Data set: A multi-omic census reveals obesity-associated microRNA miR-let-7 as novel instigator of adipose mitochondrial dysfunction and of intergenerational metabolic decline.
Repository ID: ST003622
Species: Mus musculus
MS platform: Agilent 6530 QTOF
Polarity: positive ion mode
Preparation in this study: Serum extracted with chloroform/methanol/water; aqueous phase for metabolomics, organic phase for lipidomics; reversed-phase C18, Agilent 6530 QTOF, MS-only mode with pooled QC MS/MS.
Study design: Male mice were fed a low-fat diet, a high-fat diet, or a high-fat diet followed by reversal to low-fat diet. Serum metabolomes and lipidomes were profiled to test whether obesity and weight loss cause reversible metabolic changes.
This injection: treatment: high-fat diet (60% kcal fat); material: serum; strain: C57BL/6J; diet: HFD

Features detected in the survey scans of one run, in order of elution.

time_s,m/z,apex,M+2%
514,579.426,9.0e2,-
514,861.629,7.2e2,-
515,227.125,1.6e3,-
515,167.032,7.2e2,-
515,122.092,1.3e3,-
515,894.485,9.2e2,-
515,114.068,1.4e3,-
515,861.619,7.6e2,-
516,85.102,2.7e3,-
516,326.521,7.0e2,-
516,103.131,1.0e3,-
516,838.838,8.1e2,-
516,456.319,6.8e2,-
516,178.123,7.8e2,-
516,456.303,7.4e2,-
516,100.181,6.7e2,-
517,227.128,1.4e3,-
517,352.339,1.0e3,-
517,485.190,1.3e3,-
517,150.027,1.1e3,-
517,557.413,8.8e2,-
517,895.475,7.1e2,-
517,900.442,7.0e2,-
517,100.157,1.5e3,-
517,122.095,1.3e3,-
518,443.307,1.4e3,-
518,294.939,1.3e3,-
518,634.456,8.0e2,-
518,274.276,6.7e2,-
518,124.087,7.8e2,-
518,501.166,9.5e2,-
518,147.079,8.2e2,-
518,810.551,6.9e2,-
518,393.295,6.7e2,-
518,915.410,6.7e2,-
519,455.297,2.0e3,-
519,894.492,8.1e2,-
519,509.285,7.2e2,-
519,362.927,1.6e3,-
519,634.446,7.0e2,-
